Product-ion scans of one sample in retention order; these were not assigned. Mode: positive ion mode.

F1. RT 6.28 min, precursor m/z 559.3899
[272.1981,100]
[288.1963,85]
[289.1936,19]
[273.2016,17]
[270.1847,14]
[200.0755,11]
[218.8882,11]
[334.9532,11]
[341.3431,10]
[415.8967,9]
[274.2071,9]
[102.0510,8]
[200.9763,8]
[233.2941,8]
[285.2077,8]
[273.2429,8]
[120.9872,7]
[242.1457,7]
[437.1941,7]
[459.1836,7]
[134.1220,7]
[177.0623,7]
[395.2128,7]
[355.1053,7]
[513.2551,7]
[173.0826,6]
[188.1014,6]
[197.0501,6]

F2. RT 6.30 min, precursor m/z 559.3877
[272.1982,100]
[288.1937,91]
[273.2012,32]
[275.1817,11]
[357.2699,10]
[248.0901,10]
[299.8608,10]
[116.0550,10]
[270.1266,9]
[218.9527,9]
[228.1396,9]
[270.1828,9]
[375.1716,9]
[199.0980,9]
[332.8315,9]
[284.8047,8]
[523.2152,8]
[137.1130,8]
[298.8634,8]
[425.1666,8]
[179.0730,8]
[322.8970,8]
[357.1384,8]
[383.0562,8]
[428.9873,8]
[127.0349,7]
[124.0789,7]
[152.8924,7]

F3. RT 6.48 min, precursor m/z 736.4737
[437.1911,100]
[438.1931,57]
[184.0760,25]
[286.9154,16]
[591.5096,16]
[227.0149,15]
[298.2003,15]
[451.0574,15]
[554.2932,15]
[175.0285,14]
[176.1428,14]
[409.1373,14]
[481.6845,14]
[223.1585,14]
[146.9798,13]
[380.1590,13]
[200.9507,13]
[265.2510,13]
[504.0857,13]
[525.0582,13]
[120.8515,13]
[457.2724,13]
[499.0725,13]
[522.2453,13]
[323.2577,13]
[462.2339,13]
[202.0089,12]
[734.4618,12]

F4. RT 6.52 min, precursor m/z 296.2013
[159.0649,100]
[184.0730,76]
[186.0918,32]
[172.0715,26]
[173.0795,24]
[168.0803,24]
[265.0181,20]
[158.0581,19]
[185.0813,17]
[220.1222,17]
[161.0740,16]
[109.0848,16]
[160.0718,16]
[131.0819,15]
[136.9292,15]
[170.0524,14]
[240.1143,14]
[221.0788,13]
[116.0486,13]
[184.1012,13]
[279.1865,13]
[124.1099,12]
[118.9642,12]
[191.9405,12]
[154.9321,12]
[282.9525,11]
[107.0430,11]
[169.1015,11]

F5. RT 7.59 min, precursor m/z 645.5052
[345.2366,100]
[346.2398,29]
[347.2177,16]
[348.2312,13]
[343.2228,10]
[89.0554,10]
[324.2811,9]
[350.3673,9]
[347.2585,8]
[184.0716,8]
[347.7081,7]
[93.0660,7]
[352.2900,7]
[342.2015,7]
[349.2453,7]
[106.0457,7]
[345.3608,7]
[361.2491,7]
[473.3099,7]
[319.2247,7]
[324.2489,7]
[352.1856,7]
[528.3254,7]
[318.1778,6]
[140.0925,6]
[218.1006,6]
[411.3604,6]
[155.0039,6]

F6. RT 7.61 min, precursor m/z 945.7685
[345.2352,100]
[346.2392,33]
[641.4886,11]
[339.2915,10]
[811.4902,9]
[123.0404,9]
[311.2270,8]
[341.2109,8]
[762.5143,8]
[942.6086,8]
[779.1326,8]
[340.2695,7]
[358.7860,7]
[811.8356,7]
[453.0529,7]
[601.5094,7]
[605.8663,7]
[659.4158,7]
[296.9661,7]
[384.8912,7]
[742.4144,7]
[482.3397,6]
[542.3168,6]
[736.8134,6]
[337.2748,6]
[515.2160,6]
[807.5704,6]
[393.7203,6]

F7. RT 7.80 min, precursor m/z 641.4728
[343.2189,100]
[321.2375,16]
[344.2242,14]
[345.2301,13]
[346.2613,11]
[344.2672,10]
[357.2438,8]
[367.2056,8]
[119.0846,7]
[347.2116,7]
[355.2065,7]
[322.2439,7]
[299.2521,7]
[281.1198,7]
[356.2226,7]
[201.1624,7]
[109.1035,6]
[524.1072,6]
[207.1013,6]
[379.2104,6]
[160.9908,6]
[476.2641,6]
[293.2710,6]
[321.2881,6]
[327.1945,6]
[89.1102,6]
[186.9498,6]
[258.1123,6]

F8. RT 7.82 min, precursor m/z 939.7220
[343.2200,100]
[641.4631,31]
[344.2253,25]
[321.2381,16]
[248.0275,12]
[346.2305,12]
[610.3318,11]
[186.0738,10]
[836.6384,10]
[224.1249,9]
[544.4111,9]
[184.0723,9]
[936.4903,9]
[414.2117,9]
[240.0866,8]
[767.0659,8]
[319.1145,8]
[537.4665,8]
[676.6070,8]
[204.0798,8]
[822.5131,8]
[209.1115,8]
[871.4475,8]
[725.4177,8]
[766.4439,8]
[808.4290,7]
[542.4879,7]
[559.3692,7]

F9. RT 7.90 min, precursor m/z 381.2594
[379.3092,100]
[182.0801,23]
[169.0681,19]
[343.2253,17]
[137.1202,16]
[381.2558,16]
[150.0618,14]
[130.0916,13]
[209.1406,13]
[195.0934,13]
[334.2662,13]
[80.9387,11]
[162.0445,11]
[135.1117,11]
[183.0833,11]
[211.1441,10]
[295.2320,10]
[160.0389,10]
[81.0621,9]
[165.1440,9]
[324.3351,9]
[341.2071,9]
[361.7484,9]
[193.1186,9]
[223.1145,9]
[321.2243,8]
[344.2308,8]
[291.1609,8]

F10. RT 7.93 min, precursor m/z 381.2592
[379.3113,100]
[182.0823,18]
[183.0938,16]
[379.3745,11]
[381.2563,10]
[196.0943,10]
[343.2274,9]
[105.0675,9]
[154.9570,9]
[86.1053,8]
[149.1063,7]
[192.9695,6]
[226.1924,6]
[211.1204,6]
[209.1032,6]
[169.0785,6]
[179.0946,6]
[162.9391,6]
[136.9294,5]
[184.0799,5]
[268.7305,5]
[378.9785,5]
[236.0993,5]
[347.3120,5]
[357.2517,4]
[254.9667,4]
[195.0993,4]
[269.7580,4]

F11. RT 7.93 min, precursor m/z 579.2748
[579.2748,100]
[395.3461,17]
[561.2625,16]
[562.2686,15]
[139.1507,12]
[321.2463,12]
[157.0950,11]
[184.0664,11]
[95.0791,11]
[260.9019,11]
[263.2351,11]
[576.4244,10]
[111.1146,10]
[119.0863,10]
[221.0792,9]
[252.2694,9]
[378.3209,9]
[107.0822,8]
[132.0786,8]
[447.1909,8]
[577.4413,8]
[251.1339,8]
[427.3549,8]
[249.1594,8]
[449.1732,8]
[131.0662,8]
[213.0427,8]
[440.4100,8]

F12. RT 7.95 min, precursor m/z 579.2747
[579.2723,100]
[577.0208,21]
[576.4189,19]
[158.0258,17]
[562.2728,15]
[425.3927,15]
[203.0759,15]
[484.3462,15]
[351.2166,14]
[202.1054,14]
[321.2368,14]
[437.1750,14]
[149.0239,13]
[286.2025,13]
[271.3176,13]
[397.3699,13]
[215.1865,13]
[478.2144,12]
[338.2359,12]
[119.0793,12]
[492.0857,12]
[545.1727,12]
[120.0881,11]
[369.3269,11]
[151.0326,11]
[439.3980,11]
[159.0721,10]
[519.3716,10]

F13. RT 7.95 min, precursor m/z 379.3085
[379.3099,100]
[182.0794,17]
[195.0886,11]
[196.0957,10]
[108.0781,7]
[179.0999,7]
[182.1135,7]
[188.0743,7]
[232.0965,7]
[174.8185,7]
[329.2945,6]
[338.3456,6]
[149.0892,6]
[198.9945,6]
[153.1311,6]
[208.9738,5]
[184.0744,5]
[265.1673,5]
[132.0761,5]
[265.1090,5]
[377.2930,5]
[183.0790,5]
[192.9526,5]
[285.1575,5]
[343.2412,5]
[233.1456,5]
[185.0737,4]
[295.1740,4]

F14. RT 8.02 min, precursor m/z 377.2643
[182.0783,100]
[195.0903,74]
[122.0697,49]
[183.0964,46]
[119.0813,41]
[172.0900,41]
[238.2450,39]
[149.0696,38]
[237.1390,36]
[135.1207,36]
[133.0787,34]
[358.0970,34]
[184.0706,32]
[362.3037,31]
[190.9777,30]
[136.9240,29]
[169.0678,29]
[359.2905,29]
[105.0653,29]
[198.0950,26]
[281.0862,26]
[305.9292,24]
[95.0886,19]
[361.3130,19]
[50.9472,16]

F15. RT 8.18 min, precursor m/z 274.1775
[274.1747,100]
[175.0589,88]
[188.0691,34]
[175.0951,19]
[176.0669,18]
[135.0026,14]
[147.0631,13]
[158.0553,12]
[117.0679,11]
[119.0768,11]
[189.0702,11]
[118.0637,11]
[205.0945,11]
[159.0624,10]
[146.0555,10]
[272.1623,9]
[156.0796,9]
[174.0510,9]
[133.0464,9]
[186.0562,9]
[185.0489,8]
[161.0964,8]
[173.0901,8]
[190.0883,8]
[171.1028,8]
[172.0689,8]
[230.1392,8]
[174.9257,8]

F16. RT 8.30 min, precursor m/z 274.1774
[274.1759,100]
[175.0590,91]
[188.0687,32]
[146.0541,32]
[133.0522,24]
[104.0468,21]
[176.0625,16]
[153.0349,16]
[103.0535,14]
[189.0728,14]
[197.0834,12]
[158.0530,12]
[186.0564,12]
[147.0642,11]
[177.9894,11]
[148.1099,10]
[172.0822,10]
[200.0669,10]
[148.0857,10]
[186.0944,10]
[256.2629,10]
[80.9421,9]
[246.1899,9]
[162.1227,9]
[142.0711,9]
[150.9468,9]
[57.0666,9]
[178.0714,9]

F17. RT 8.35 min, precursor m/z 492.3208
[363.1699,100]
[307.1084,77]
[251.0450,67]
[308.1145,48]
[364.1737,27]
[249.1778,19]
[109.0432,17]
[231.0827,14]
[133.0828,14]
[419.2419,14]
[102.0871,13]
[237.1814,13]
[420.2383,13]
[262.1456,13]
[344.2247,12]
[80.9582,12]
[360.3237,11]
[464.2923,11]
[252.0539,11]
[379.1830,11]
[365.1739,11]
[345.2619,10]
[140.0641,10]
[212.1322,10]
[245.2240,10]
[490.3842,10]
[197.1253,10]
[322.3474,10]

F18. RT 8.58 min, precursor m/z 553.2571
[553.2549,100]
[409.3652,18]
[419.1856,16]
[98.9796,15]
[119.0844,15]
[171.1135,15]
[551.6352,14]
[133.0871,14]
[409.0048,14]
[477.4054,14]
[162.0620,14]
[409.2943,14]
[361.4415,13]
[105.0632,13]
[131.0682,13]
[265.2705,13]
[410.3602,13]
[196.0939,12]
[211.1257,12]
[283.2766,12]
[284.0202,12]
[313.1973,12]
[155.0062,11]
[109.0993,11]
[137.1246,11]
[177.1151,11]
[86.0940,11]
[412.3566,10]

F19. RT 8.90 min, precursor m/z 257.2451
[175.0580,100]
[147.0633,63]
[146.0566,39]
[188.0690,32]
[130.0616,28]
[176.0710,19]
[118.0604,14]
[104.0520,12]
[128.0430,12]
[92.0580,11]
[186.0528,11]
[183.1126,10]
[196.0717,10]
[133.0439,10]
[184.0715,10]
[132.0510,10]
[162.0544,9]
[91.0517,9]
[146.0799,9]
[161.0891,9]
[186.0864,8]
[161.0412,8]
[172.0692,8]
[201.1087,8]
[174.0516,7]
[178.9587,7]
[240.1359,6]
[159.0619,6]

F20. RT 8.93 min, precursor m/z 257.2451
[175.0598,100]
[146.0554,44]
[188.0665,36]
[147.0659,35]
[172.0717,10]
[159.0643,9]
[119.0683,9]
[175.0863,9]
[121.1074,9]
[176.0692,9]
[147.0907,9]
[95.0964,9]
[115.0484,8]
[186.0753,8]
[189.0817,8]
[154.0597,7]
[223.2001,7]
[129.0553,7]
[97.0645,7]
[176.1137,7]
[184.0849,7]
[121.0745,7]
[143.0750,7]
[174.0501,6]
[148.0881,6]
[162.0467,6]
[175.1047,6]
[216.0910,6]

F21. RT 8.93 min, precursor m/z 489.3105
[489.3102,100]
[282.8353,7]
[98.0541,7]
[232.0809,7]
[292.0905,7]
[327.2480,6]
[251.0442,6]
[195.9992,6]
[201.0606,6]
[487.3775,6]
[377.2884,6]
[136.0419,6]
[165.1616,5]
[468.3660,5]
[210.1764,5]
[375.2061,5]
[363.1762,5]
[409.3464,5]
[423.1684,5]
[180.0186,5]
[180.1279,5]
[224.1217,5]
[151.0689,4]
[370.3354,4]
[401.3019,4]
[127.0684,4]
[337.3145,4]
[439.9801,4]

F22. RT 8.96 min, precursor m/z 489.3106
[489.3100,100]
[350.0692,6]
[98.0581,6]
[377.1841,6]
[176.0638,5]
[119.0921,5]
[120.0878,5]
[149.0743,5]
[301.2081,5]
[162.8017,5]
[104.0022,5]
[120.0726,5]
[239.0833,5]
[303.3026,5]
[325.2014,5]
[202.8772,5]
[423.3156,5]
[219.0556,5]
[219.1350,5]
[264.2740,5]
[349.0954,4]
[201.0562,4]
[337.2962,4]
[111.0493,4]
[213.1205,4]
[487.5222,4]
[202.0456,4]
[206.2236,4]

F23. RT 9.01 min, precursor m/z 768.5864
[184.0702,100]
[768.5873,47]
[709.5237,35]
[146.9774,25]
[521.5208,23]
[587.4938,20]
[575.5002,18]
[576.5089,18]
[710.5314,17]
[766.5496,17]
[627.5259,16]
[563.5225,15]
[584.5034,15]
[194.9993,13]
[736.3440,13]
[120.0771,13]
[266.2624,13]
[276.2051,13]
[578.5143,13]
[277.2137,12]
[243.0622,12]
[307.1930,12]
[367.1331,12]
[615.5195,12]
[663.0657,12]
[120.9677,12]
[340.3008,12]
[631.5950,12]

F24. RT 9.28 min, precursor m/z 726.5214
[537.4853,100]
[589.5168,67]
[184.0715,66]
[685.4309,45]
[538.4888,41]
[666.4777,35]
[186.0761,32]
[542.4880,25]
[581.5335,24]
[544.4999,24]
[273.1799,23]
[687.4482,23]
[168.1847,23]
[669.4971,21]
[95.0808,19]
[668.4978,19]
[149.1349,18]
[118.0832,18]
[125.1284,18]
[506.4892,18]
[189.0892,18]
[321.2803,18]
[117.0894,17]
[195.0094,17]
[109.1074,16]
[146.9917,16]
[175.1256,16]
[651.3987,16]

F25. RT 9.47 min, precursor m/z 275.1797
[175.0589,100]
[188.0694,63]
[146.0539,41]
[275.1792,32]
[176.0621,27]
[147.0638,26]
[189.0732,18]
[190.0737,14]
[177.0672,12]
[178.0633,10]
[191.0809,10]
[133.0526,10]
[131.0521,10]
[148.0710,10]
[105.0672,9]
[162.0542,9]
[244.1446,8]
[236.0924,8]
[178.0447,8]
[228.0900,8]
[175.1218,8]
[192.0917,8]
[106.0639,7]
[108.1005,7]
[173.0718,7]
[218.0997,7]
[103.0514,7]
[105.0508,7]

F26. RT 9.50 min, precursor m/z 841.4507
[184.0702,100]
[305.9671,20]
[550.1558,16]
[493.1519,15]
[492.1559,14]
[81.9359,13]
[456.2480,13]
[805.4156,12]
[302.1471,11]
[823.4401,11]
[506.2209,11]
[185.0750,11]
[475.1574,11]
[511.1708,10]
[578.5259,10]
[801.5015,10]
[177.1069,10]
[390.1852,10]
[177.0725,10]
[507.1606,10]
[603.5166,10]
[309.3179,10]
[537.4876,10]
[180.1411,9]
[521.1611,9]
[146.9769,9]
[797.4185,9]
[397.3687,9]

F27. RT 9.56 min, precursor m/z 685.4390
[339.2835,100]
[685.4451,81]
[164.0061,48]
[496.2785,33]
[493.3848,29]
[184.0705,29]
[551.3408,28]
[135.1183,23]
[241.1380,22]
[85.0659,21]
[490.3621,21]
[523.4703,21]
[524.4982,21]
[534.4167,20]
[118.0833,20]
[154.1263,19]
[548.5328,19]
[137.0897,19]
[192.0974,19]
[534.3737,19]
[229.1365,18]
[241.1874,18]
[644.4435,18]
[227.1256,18]
[635.5304,17]
[652.5061,17]
[120.9608,17]
[546.4675,17]

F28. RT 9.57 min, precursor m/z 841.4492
[184.0699,100]
[245.9186,12]
[492.1509,12]
[822.4261,12]
[540.1877,12]
[467.1419,11]
[185.0723,10]
[305.9744,9]
[153.1579,9]
[166.0673,9]
[525.3102,9]
[149.0259,8]
[178.1192,8]
[472.1165,8]
[264.2741,8]
[176.0927,8]
[239.2309,8]
[184.1119,8]
[309.2274,7]
[457.9018,7]
[780.5993,7]
[757.5975,7]
[836.6725,7]
[229.9507,7]
[482.1453,7]
[541.1780,7]
[705.4356,7]
[763.4155,7]

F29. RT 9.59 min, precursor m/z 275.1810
[175.0602,100]
[189.0749,48]
[188.0672,42]
[147.0630,38]
[176.0625,37]
[275.1806,33]
[146.0551,25]
[177.0673,24]
[205.1031,19]
[104.0441,18]
[202.0813,13]
[133.0510,13]
[105.0651,13]
[200.1053,13]
[172.8601,13]
[190.0790,13]
[132.0463,12]
[148.0929,11]
[115.0590,11]
[132.0720,11]
[234.0960,11]
[174.8653,11]
[199.0669,11]
[201.1028,11]
[135.1205,10]
[161.0486,10]
[191.0820,10]
[203.0839,10]

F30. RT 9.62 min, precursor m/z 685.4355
[685.4380,100]
[229.1384,22]
[164.0037,18]
[493.3918,17]
[120.9609,15]
[533.4224,14]
[609.4025,14]
[282.1418,14]
[643.4410,12]
[337.2747,12]
[155.1064,11]
[665.4590,11]
[113.0993,11]
[608.3842,11]
[523.4730,11]
[666.4586,11]
[93.0660,10]
[213.1555,10]
[644.4289,10]
[277.2176,10]
[637.4115,10]
[127.1447,9]
[269.1702,9]
[139.1106,9]
[545.4521,9]
[552.3297,9]
[168.1361,9]
[339.2888,9]

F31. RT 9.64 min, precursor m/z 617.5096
[617.5118,100]
[330.2436,47]
[615.4604,36]
[615.5771,20]
[350.3523,18]
[132.1104,17]
[177.1125,15]
[330.9846,14]
[233.1878,14]
[348.2457,14]
[614.3313,14]
[157.0824,13]
[171.1006,13]
[214.0911,13]
[155.0905,13]
[247.1048,13]
[555.2582,13]
[332.2480,13]
[603.4756,13]
[518.9225,13]
[133.1063,12]
[174.0962,12]
[403.3541,12]
[453.3787,12]
[315.2872,12]
[524.4211,12]
[549.2830,12]
[213.1352,12]

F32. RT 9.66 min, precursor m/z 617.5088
[617.5076,100]
[329.2393,23]
[557.4045,17]
[615.5685,15]
[330.2383,15]
[264.2685,13]
[303.1949,13]
[614.4926,13]
[251.2118,13]
[117.0850,13]
[184.0765,13]
[319.8245,12]
[394.3665,12]
[413.3899,12]
[355.1981,12]
[615.6216,12]
[283.2664,11]
[615.4532,11]
[188.1063,11]
[293.1341,11]
[261.2221,10]
[615.2813,10]
[269.2642,10]
[336.2561,10]
[116.0151,10]
[169.0340,10]
[335.2253,10]
[579.4090,10]

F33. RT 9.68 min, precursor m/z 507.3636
[507.3639,100]
[463.3365,21]
[155.0051,14]
[337.1935,14]
[252.2305,14]
[313.2987,14]
[504.4643,14]
[135.1135,14]
[503.1837,14]
[187.0717,13]
[165.1255,13]
[252.1642,12]
[132.1010,12]
[504.3482,12]
[155.1000,11]
[229.1492,11]
[99.0051,11]
[362.3182,11]
[257.7125,11]
[264.2704,11]
[422.9756,11]
[195.0966,11]
[464.4326,11]
[338.2310,10]
[429.3653,10]
[157.1243,9]
[306.2312,9]
[238.2016,9]

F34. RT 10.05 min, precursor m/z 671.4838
[671.4871,100]
[575.5015,21]
[669.4678,16]
[573.4337,14]
[111.1121,12]
[233.1823,11]
[109.0929,10]
[267.1741,10]
[539.3245,10]
[177.1228,10]
[312.2617,10]
[353.2227,10]
[505.3848,10]
[339.2814,10]
[632.4863,9]
[237.2117,9]
[313.2672,9]
[457.3357,9]
[523.4555,9]
[121.0941,9]
[283.2582,9]
[478.2869,9]
[615.3999,9]
[149.1276,9]
[157.1063,9]
[203.1292,9]
[246.2239,9]
[125.0906,8]

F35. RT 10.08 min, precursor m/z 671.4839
[671.4827,100]
[177.0896,31]
[669.4791,17]
[260.1566,15]
[239.9969,12]
[298.2721,12]
[371.2424,11]
[616.5100,11]
[351.2453,11]
[149.1301,11]
[237.0740,11]
[586.5370,10]
[119.0833,10]
[366.2378,10]
[368.2531,10]
[501.6779,10]
[669.6637,10]
[233.1692,10]
[654.6857,10]
[340.0874,10]
[610.3948,10]
[203.1773,9]
[248.7383,9]
[100.0683,9]
[179.1127,9]
[313.1652,9]
[575.5084,9]
[207.1266,9]

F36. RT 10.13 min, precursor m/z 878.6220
[536.5040,100]
[518.4885,65]
[810.6008,24]
[537.5060,24]
[519.4890,23]
[699.5596,23]
[538.4990,17]
[233.1854,16]
[762.5046,15]
[577.5251,15]
[264.2672,14]
[506.4839,14]
[714.5053,14]
[282.2794,14]
[690.6656,13]
[536.5750,13]
[184.0701,12]
[273.2567,12]
[587.5416,12]
[141.1230,12]
[264.3300,12]
[490.4974,12]
[177.1157,12]
[603.5409,12]
[739.5807,12]
[298.9159,11]
[507.4764,11]
[578.3549,11]

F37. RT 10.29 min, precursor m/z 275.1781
[175.0608,100]
[188.0679,58]
[275.1805,38]
[147.0638,32]
[176.0656,27]
[117.0654,26]
[146.0556,20]
[191.0844,17]
[133.0467,15]
[129.0528,15]
[218.1076,15]
[119.0706,12]
[202.0796,11]
[158.0635,11]
[160.8773,11]
[205.0921,11]
[162.0520,10]
[90.0737,10]
[149.1012,9]
[105.0634,9]
[231.1221,9]
[169.0654,9]
[118.0606,9]
[130.0688,9]
[91.0499,9]
[104.0449,9]
[174.0917,9]
[189.0762,9]

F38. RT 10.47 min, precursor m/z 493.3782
[433.3186,100]
[405.3236,65]
[451.3309,51]
[434.3218,46]
[406.3260,30]
[452.3329,25]
[493.3748,23]
[253.0395,20]
[407.3384,17]
[309.1072,14]
[359.1665,13]
[454.3318,13]
[205.8730,13]
[455.3451,13]
[239.1513,12]
[236.1388,11]
[451.2227,11]
[151.9991,11]
[239.0345,11]
[318.7810,11]
[139.0755,11]
[336.4028,11]
[298.3518,11]
[108.0698,10]
[232.8875,10]
[134.1080,10]
[193.1931,10]
[123.1154,10]

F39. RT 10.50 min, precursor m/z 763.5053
[184.0688,100]
[763.5052,49]
[101.0656,38]
[185.0713,24]
[619.5604,21]
[113.0569,18]
[603.5309,15]
[644.9766,15]
[616.4166,15]
[339.1827,14]
[760.5974,14]
[439.4631,14]
[578.5177,14]
[577.5057,13]
[86.0903,13]
[111.0724,13]
[184.1032,13]
[185.9849,13]
[480.2404,13]
[576.5203,12]
[179.0596,12]
[626.5187,12]
[259.9291,12]
[151.1055,12]
[217.1648,12]
[441.2396,12]
[415.2224,12]
[455.3485,11]

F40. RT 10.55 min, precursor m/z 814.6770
[184.0695,100]
[616.6009,58]
[264.2657,57]
[812.6194,35]
[635.6090,30]
[634.6182,26]
[265.2695,25]
[797.6649,24]
[627.5276,24]
[252.2653,23]
[577.5156,22]
[605.6094,20]
[618.6107,20]
[132.0673,18]
[185.0706,17]
[282.2896,16]
[796.6696,16]
[107.0782,16]
[157.1176,16]
[264.7394,15]
[266.2764,15]
[675.6161,15]
[288.9334,15]
[413.3797,15]
[687.6187,15]
[769.4647,15]
[127.0935,15]
[284.9531,15]

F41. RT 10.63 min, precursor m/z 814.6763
[184.0710,100]
[264.2647,61]
[616.6028,52]
[634.6152,37]
[604.6055,31]
[577.5114,27]
[796.6717,25]
[252.2636,24]
[165.1141,21]
[635.6179,21]
[617.5974,21]
[203.1221,17]
[164.2002,16]
[634.6576,16]
[811.6013,15]
[675.4276,15]
[166.1021,15]
[352.3525,15]
[146.9766,14]
[589.3588,13]
[709.4609,13]
[797.6752,13]
[605.1772,13]
[621.4083,13]
[87.0403,13]
[88.0457,13]
[184.1015,13]
[207.0100,13]

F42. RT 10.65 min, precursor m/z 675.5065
[673.4999,100]
[537.4943,20]
[672.4911,17]
[111.0810,13]
[319.2249,10]
[109.1202,9]
[154.1266,9]
[226.9733,9]
[120.0880,9]
[221.2239,9]
[656.4994,9]
[87.9692,9]
[263.1124,9]
[133.0857,8]
[419.1734,8]
[254.8237,8]
[339.2859,8]
[397.3103,8]
[610.3625,8]
[382.3371,8]
[485.3615,8]
[576.5050,8]
[173.1507,8]
[581.3216,8]
[673.7253,8]
[338.2285,7]
[391.2506,7]
[230.2436,7]

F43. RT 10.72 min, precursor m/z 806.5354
[738.5463,100]
[739.5488,57]
[740.5739,21]
[184.0708,20]
[233.1662,18]
[99.0745,15]
[87.0391,15]
[314.2039,15]
[506.4849,15]
[605.5422,15]
[212.0972,14]
[740.5413,14]
[117.0873,14]
[160.1039,13]
[175.1283,13]
[577.5208,13]
[248.1305,12]
[203.1243,12]
[125.0817,12]
[745.4874,11]
[185.0732,11]
[385.2415,11]
[393.1202,11]
[528.3792,11]
[627.5289,11]
[763.4298,11]
[115.0760,11]
[511.3867,11]

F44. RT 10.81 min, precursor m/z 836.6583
[836.6597,100]
[184.0719,28]
[776.5928,18]
[736.6951,18]
[224.8727,15]
[577.5270,15]
[655.6287,15]
[833.6232,15]
[503.0783,14]
[539.1459,14]
[138.1090,13]
[733.4612,13]
[445.2674,13]
[793.6214,13]
[559.4638,12]
[710.5040,12]
[834.5189,12]
[430.9293,12]
[242.2881,12]
[767.5733,12]
[264.2681,12]
[834.7026,12]
[802.5565,11]
[189.1581,11]
[243.2328,11]
[833.8184,11]
[671.4854,11]
[747.4825,11]

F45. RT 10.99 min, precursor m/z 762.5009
[184.0700,100]
[762.5021,91]
[87.0406,12]
[89.0613,12]
[759.5995,10]
[203.0813,10]
[279.2428,10]
[339.2855,10]
[503.3051,10]
[334.1311,10]
[328.2271,10]
[389.2400,10]
[247.2359,9]
[321.9724,9]
[744.4789,9]
[301.2152,9]
[493.3646,9]
[123.1131,9]
[135.0744,9]
[157.1471,9]
[725.5620,9]
[484.2491,9]
[167.9736,8]
[247.1453,8]
[124.0900,8]
[357.3074,8]
[370.1329,8]
[736.3488,8]

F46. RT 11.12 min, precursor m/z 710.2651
[667.2398,100]
[669.2341,71]
[668.2424,35]
[670.2426,27]
[641.5126,27]
[651.2067,18]
[185.0741,15]
[708.2812,15]
[708.6292,14]
[642.5267,14]
[552.2052,13]
[533.2182,12]
[523.4808,11]
[667.3392,11]
[671.2046,11]
[671.2490,11]
[549.4711,10]
[365.2587,10]
[685.2433,9]
[708.4781,9]
[118.0773,9]
[546.4045,8]
[591.0356,8]
[279.1143,8]
[406.3130,8]
[710.2586,8]
[101.0436,8]
[668.0526,8]

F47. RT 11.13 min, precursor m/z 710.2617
[667.2366,100]
[669.2390,66]
[668.2429,36]
[670.2325,28]
[651.2127,16]
[333.0934,13]
[685.2673,12]
[708.6349,11]
[611.1735,11]
[643.5254,11]
[641.5154,10]
[668.5193,10]
[232.1118,10]
[642.4994,9]
[708.2662,9]
[607.4030,9]
[667.3307,8]
[433.1221,8]
[671.2010,8]
[248.8489,8]
[647.4395,8]
[644.5223,8]
[191.1430,7]
[241.0738,7]
[644.8119,7]
[633.3087,7]
[497.2679,7]
[651.3044,7]

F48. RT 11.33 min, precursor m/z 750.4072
[709.3793,100]
[711.3768,45]
[710.3899,37]
[164.0039,31]
[606.5515,17]
[605.5573,16]
[184.0739,16]
[712.3880,16]
[619.5113,14]
[748.4995,12]
[747.4835,12]
[564.4999,12]
[176.9989,11]
[119.0750,11]
[729.4019,11]
[195.1127,11]
[711.5322,11]
[247.1112,10]
[308.2986,10]
[615.0468,10]
[748.8962,10]
[690.4479,10]
[185.0727,10]
[288.9330,10]
[109.0952,9]
[621.5267,9]
[693.3239,9]
[713.9895,9]

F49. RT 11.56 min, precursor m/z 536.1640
[282.2759,100]
[299.0589,92]
[281.0487,52]
[147.0634,52]
[326.9619,39]
[281.2927,30]
[221.0856,28]
[299.3053,27]
[149.0405,26]
[301.0592,24]
[416.0332,22]
[222.9598,22]
[345.9725,22]
[341.0195,21]
[151.1423,18]
[300.0650,18]
[415.0395,18]
[147.0836,17]
[225.0397,17]
[167.0515,17]
[265.2803,17]
[283.2862,16]
[262.2411,16]
[258.3198,15]
[346.9337,15]
[155.0607,15]
[239.1081,15]
[264.2614,14]

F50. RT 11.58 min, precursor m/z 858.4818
[427.2480,100]
[119.0811,48]
[413.2090,33]
[573.3126,30]
[428.2506,30]
[120.0844,25]
[135.0784,17]
[129.0484,16]
[574.3066,15]
[575.3099,15]
[429.2470,14]
[539.2816,13]
[101.0773,13]
[111.0453,12]
[120.0488,12]
[162.0419,10]
[253.1229,10]
[95.0403,10]
[251.1463,10]
[302.1339,10]
[415.2144,10]
[121.0900,10]
[554.2798,10]
[575.5076,10]
[841.4515,10]
[184.0662,9]
[261.0397,9]
[271.1449,9]

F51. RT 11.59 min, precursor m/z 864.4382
[864.4379,100]
[133.0802,40]
[666.4730,38]
[281.1398,31]
[762.4979,28]
[190.0148,28]
[77.0341,25]
[337.9176,25]
[781.9651,22]
[267.2787,22]
[291.2149,22]
[430.2395,22]
[119.0793,21]
[216.9191,21]
[260.1650,21]
[138.8997,20]
[861.1735,20]
[358.9762,20]
[254.8141,20]
[587.4534,20]
[798.9670,20]
[203.1239,19]
[429.2428,19]
[717.4122,19]
[212.9931,19]
[403.1444,19]
[158.1181,18]
[258.1442,18]

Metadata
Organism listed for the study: Homo sapiens
Mass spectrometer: maXis
Preparation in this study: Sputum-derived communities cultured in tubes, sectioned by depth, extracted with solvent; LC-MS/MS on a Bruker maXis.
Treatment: untreated
Material: sputum culture section
Title: 3D WinCF Tubes
Keywords: cystic fibrosis
Repository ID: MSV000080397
